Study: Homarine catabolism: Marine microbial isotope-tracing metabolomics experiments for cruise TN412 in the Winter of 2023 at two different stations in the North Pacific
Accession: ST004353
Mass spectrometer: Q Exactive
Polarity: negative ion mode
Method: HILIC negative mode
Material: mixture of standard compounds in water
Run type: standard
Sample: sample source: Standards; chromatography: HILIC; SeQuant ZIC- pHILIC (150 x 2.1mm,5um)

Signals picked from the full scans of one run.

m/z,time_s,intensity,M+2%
134.054,500,5.8e4,-
123.958,500,5.4e4,-
226.933,500,5.4e4,-
129.045,500,4.7e4,-
137.054,501,7.2e4,-
84.044,502,1.5e5,-
125.071,502,9.2e4,-
121.029,503,8.3e4,-
177.041,503,8.2e4,-
61.017,504,3.4e5,-
99.019,504,2.3e5,-
289.056,504,1.5e5,-
108.044,504,7.1e4,-
395.020,504,6.5e4,-
268.070,504,4.9e4,-
329.048,505,9.0e4,-
61.027,506,6.7e4,-
334.897,506,6.2e4,-
241.084,507,7.5e4,-
72.992,507,6.5e4,-
252.101,507,4.7e4,-
289.093,508,1.1e5,-
146.965,508,4.9e4,-
219.088,508,4.4e4,-
206.046,510,6.4e4,-
134.046,510,5.7e4,-
222.915,510,5.5e4,-
61.017,511,4.0e5,-
214.082,511,1.4e5,-
164.057,511,6.8e4,-
134.054,511,5.5e4,-
115.014,511,5.1e4,-
187.081,512,5.2e4,-
136.039,513,1.1e5,-
223.074,513,4.6e4,-
135.030,513,1.9e5,-
119.043,513,4.8e4,-
107.060,513,4.6e4,-
139.062,513,4.4e4,-
137.054,514,5.4e4,-
154.050,514,4.9e4,-
207.088,516,5.3e4,-
78.918,516,5.2e4,-
61.036,518,7.3e4,-
215.010,520,5.1e4,-
148.112,520,4.8e4,-
146.965,520,4.7e4,-
135.970,521,5.7e4,-
239.140,521,4.5e4,-
294.904,522,9.5e4,-
116.034,523,1.0e5,-
182.047,523,8.3e4,-
68.024,523,4.4e4,-
164.046,524,1.5e5,-
215.094,524,7.3e4,-
141.030,524,4.6e4,-
162.959,526,2.1e5,-
228.932,526,1.7e5,-
207.088,526,8.0e4,-
264.109,526,7.0e4,-
139.062,526,5.6e4,-
151.051,526,9.4e4,-
123.030,526,4.8e4,-
97.040,527,2.9e5,-
108.056,527,2.7e5,-
98.035,527,1.8e5,-
123.019,527,1.1e5,-
61.003,527,8.7e4,-
80.024,527,6.2e4,-
217.073,527,6.0e4,-
149.035,527,5.6e4,-
220.084,527,4.8e4,-
138.066,528,3.9e5,-
98.024,528,2.7e5,-
94.004,528,1.1e5,-
132.019,528,7.9e4,-
103.029,528,5.8e4,-
124.059,528,5.7e4,-
126.030,528,5.2e4,-
154.947,528,4.6e4,-
111.055,529,4.5e5,-
108.019,529,3.3e5,-
173.046,529,2.0e5,-
172.070,529,1.0e5,-
116.034,529,8.8e4,-
149.054,529,7.6e4,-
134.059,529,7.1e4,-
218.068,529,5.9e4,-
170.047,529,5.5e4,-
160.087,529,5.0e4,-
266.116,529,4.8e4,-
126.019,529,4.6e4,-
192.089,529,4.4e4,-
107.024,530,4.4e5,-
116.024,530,2.9e5,-
120.019,530,1.5e5,-
79.029,530,1.4e5,-
177.041,530,6.5e4,-
112.051,530,6.2e4,-
135.019,530,6.2e4,-
123.038,530,5.4e4,-
246.930,531,1.3e5,-
172.051,531,7.7e4,-
312.902,531,7.6e4,-
154.061,531,6.8e4,-
108.032,531,6.7e4,-
180.077,531,6.6e4,-
215.069,531,5.4e4,-
92.013,531,4.7e4,-
89.023,533,3.6e5,-
147.056,533,9.2e4,-
76.987,534,4.0e5,-
73.016,534,1.0e5,-
176.094,534,5.4e4,-
238.949,534,5.4e4,-
107.060,534,4.9e4,-
89.013,535,2.5e5,-
185.083,535,2.3e5,-
107.037,535,1.9e5,-
174.067,535,1.8e5,-
158.072,535,1.7e5,-
108.039,535,1.7e5,-
143.035,535,1.3e5,-
176.057,535,8.5e4,-
189.089,535,7.8e4,-
232.084,535,7.0e4,-
251.105,535,7.0e4,-
158.054,535,6.8e4,-
151.070,535,5.9e4,-
148.070,535,5.6e4,-
148.112,535,5.3e4,-
135.038,535,5.0e4,-
161.046,536,2.4e5,-
210.078,536,2.1e5,-
115.050,536,8.1e4,-
122.054,536,7.0e4,-
170.072,536,5.5e4,-
188.082,536,4.6e4,-
187.073,537,7.0e4,-
97.003,537,6.1e4,-
187.081,537,5.7e4,-
83.032,537,4.6e4,-
83.043,537,4.6e4,-
190.062,538,1.4e5,-
133.040,539,3.0e5,-
119.024,539,2.9e5,-
213.089,539,2.5e5,-
156.056,539,2.5e5,-
183.067,539,2.5e5,-
200.094,539,2.3e5,-
115.029,539,1.5e5,-
146.054,539,1.2e5,-
229.084,539,1.2e5,-
199.062,539,1.2e5,-
242.105,539,1.1e5,-
240.089,539,8.8e4,-
178.073,539,8.4e4,-
160.070,539,8.4e4,-
207.088,539,8.3e4,-
162.030,539,8.0e4,-
115.014,539,7.8e4,-
269.116,539,7.5e4,-
141.066,539,7.4e4,-
197.083,539,7.3e4,-
164.065,539,7.1e4,-
119.043,539,7.1e4,-
223.073,539,7.0e4,-
187.098,539,6.9e4,-
129.045,539,6.7e4,-
96.019,539,6.5e4,-
219.088,539,5.8e4,-
149.071,539,5.8e4,-
189.041,539,5.5e4,-
176.065,539,5.2e4,-
147.075,539,5.2e4,-
240.100,539,5.2e4,-
186.067,539,4.8e4,-
61.017,539,4.0e5,-
102.055,539,3.2e5,-
170.996,539,1.1e5,-
352.895,539,4.6e4,-
94.048,540,9.4e4,-
212.017,540,5.0e4,-
61.017,541,2.3e5,-
137.054,541,6.5e4,-
103.998,541,5.1e4,-
206.046,542,5.2e4,-
222.915,542,4.6e4,-
61.027,543,8.1e4,-
61.004,543,8.0e4,-
159.017,543,4.9e4,-
61.001,544,3.7e5,-
149.082,544,8.4e4,-
119.048,544,7.4e4,-
163.070,544,5.6e4,-
176.046,545,7.3e4,-
252.100,545,6.4e4,-
158.035,546,8.8e4,-
241.084,546,8.4e4,-
61.115,548,2.1e5,-
151.039,549,5.8e4,-
111.005,549,5.6e4,-
144.019,549,5.0e4,-
185.046,549,7.4e4,-
141.066,549,6.7e4,-
192.089,549,5.6e4,-
61.017,550,1.9e5,-
138.019,550,6.7e4,-
115.014,550,6.1e4,-
146.024,550,4.4e4,-
80.916,551,4.0e5,-
132.039,551,6.4e4,-
66.017,551,5.7e4,-
139.050,552,1.2e5,-
123.019,552,1.2e5,-
257.116,552,7.7e4,-
187.081,552,7.3e4,-
108.044,552,6.0e4,-
107.060,552,6.0e4,-
203.057,552,5.0e4,-
139.062,552,4.6e4,-
86.024,553,4.9e5,-
99.019,553,3.2e5,-
125.035,553,3.1e5,-
69.008,553,2.6e5,-
114.019,553,2.2e5,-
84.019,553,2.0e5,-
152.046,553,1.9e5,-
160.062,553,1.8e5,-
113.035,553,1.7e5,-
76.003,553,1.5e5,-
96.008,553,1.3e5,-
179.057,553,1.1e5,-
115.050,553,8.7e4,-
125.071,553,8.7e4,-
137.071,553,7.3e4,-
218.104,553,6.6e4,-
180.077,553,6.5e4,-
153.030,553,6.4e4,-
160.070,553,6.3e4,-
151.070,553,5.6e4,-
87.019,553,4.9e4,-
95.975,553,4.5e4,-
244.084,554,4.7e4,-
219.088,554,4.5e4,-
256.236,556,4.6e4,-
146.024,557,6.5e4,-
218.068,557,5.3e4,-
110.037,557,5.2e4,-
142.916,558,3.8e5,-
61.001,558,3.7e5,-
282.111,558,5.1e4,-
187.098,558,4.9e4,-
140.918,559,3.3e5,-
140.965,559,2.2e5,-
304.681,559,1.1e5,-
180.826,559,7.5e4,-
180.841,559,6.4e4,-
184.822,559,5.6e4,-
182.824,559,1.2e5,-
178.844,559,6.5e4,-
187.073,559,5.9e4,-
302.683,560,8.6e4,-
306.678,560,7.6e4,-
162.030,561,6.8e4,-
186.062,561,5.8e4,-
181.051,561,4.9e4,-
214.109,561,4.9e4,-
226.110,561,4.4e4,-
255.100,562,8.1e4,-
223.073,562,5.4e4,-
134.054,562,5.3e4,-
269.116,562,4.6e4,-
126.066,562,4.6e4,-
102.027,563,1.6e5,-
154.061,563,6.9e4,-
227.105,563,6.7e4,-
207.088,563,6.5e4,-
312.902,563,6.3e4,-
126.030,563,6.1e4,-
153.066,563,4.9e4,-
165.041,563,4.9e4,-
206.068,563,4.4e4,-
151.039,564,6.1e4,-
103.029,564,5.4e4,-
217.073,564,4.9e4,-
252.101,564,4.8e4,-
125.035,566,2.6e5,-
160.051,566,2.4e5,-
190.062,566,1.4e5,-
204.089,566,1.2e5,-
243.100,566,1.1e5,-
150.030,566,1.1e5,-
109.051,566,8.0e4,-
166.957,566,7.2e4,-
170.046,566,6.7e4,-
158.055,566,6.6e4,-
92.013,566,6.5e4,-
241.084,566,6.2e4,-
219.089,566,5.5e4,-
64.005,566,5.5e4,-
123.030,566,5.4e4,-
101.034,566,5.1e4,-
107.060,566,4.8e4,-
176.093,566,4.8e4,-
294.904,566,4.4e4,-
175.098,566,4.4e4,-
226.074,567,5.3e4,-
273.098,567,5.1e4,-
111.055,569,4.0e5,-
132.019,569,6.9e4,-
100.003,570,7.6e4,-
157.015,570,4.7e5,-
112.998,570,1.7e5,-
68.024,570,1.4e5,-
157.007,570,1.3e5,-
112.014,570,1.2e5,-
177.041,570,6.3e4,-
283.638,570,5.3e4,-
218.068,570,5.3e4,-
283.630,570,5.1e4,-
210.059,571,3.1e5,-
158.007,571,3.0e5,-
226.054,571,2.0e5,-
92.049,571,1.9e5,-
214.080,571,1.9e5,-
141.000,571,1.6e5,-
93.019,571,8.9e4,-
96.019,571,8.8e4,-
212.876,571,5.4e4,-
211.278,571,4.6e4,-
289.093,572,3.1e5,-
72.008,572,8.5e4,-
97.003,572,7.7e4,-
87.008,572,6.9e4,-
139.062,572,6.8e4,-
212.132,572,5.6e4,-
99.055,572,5.0e4,-
76.987,573,2.4e5,-
119.060,573,1.8e5,-
149.035,573,5.8e4,-
112.051,573,5.5e4,-
108.019,574,4.0e5,-
79.029,574,1.7e5,-
93.020,574,1.1e5,-
141.066,574,4.8e4,-
115.014,575,6.3e4,-
85.003,575,4.3e4,-
61.002,576,2.6e5,-
116.047,576,1.6e5,-
198.956,576,5.9e4,-
184.007,577,9.2e4,-
101.060,578,1.7e5,-
61.027,578,8.1e4,-
134.981,578,5.1e4,-
180.958,579,2.1e5,-
97.003,579,5.1e4,-
220.084,579,4.8e4,-
228.070,580,7.1e4,-
61.001,581,3.7e5,-
211.912,581,6.6e4,-
135.970,581,5.9e4,-
212.236,581,5.4e4,-
61.017,581,4.6e5,-
137.046,581,1.0e5,-
119.035,581,8.7e4,-
199.062,581,6.0e4,-
241.084,581,5.7e4,-
177.041,581,5.6e4,-
152.082,581,5.0e4,-
218.105,581,5.0e4,-
93.017,581,4.5e4,-
239.140,581,4.4e4,-
243.100,582,9.2e4,-
103.998,582,4.6e4,-
207.088,583,5.9e4,-
140.965,584,2.5e5,-
115.075,584,1.9e5,-
76.969,586,4.4e5,-
214.082,586,1.8e5,-
154.947,586,6.9e4,-
212.018,586,6.4e4,-
222.915,586,6.3e4,-
61.036,586,5.3e4,-
122.035,588,3.1e5,-
61.017,588,2.2e5,-
171.138,588,6.6e4,-
268.071,588,5.0e4,-
97.040,589,2.0e5,-
212.876,590,4.4e4,-
134.035,591,5.1e5,-
150.066,591,4.7e5,-
123.055,591,4.7e5,-
110.035,591,4.1e5,-
159.067,591,4.1e5,-
124.051,591,4.0e5,-
107.024,591,4.0e5,-
186.078,591,3.8e5,-
162.067,591,3.7e5,-
95.024,591,3.6e5,-
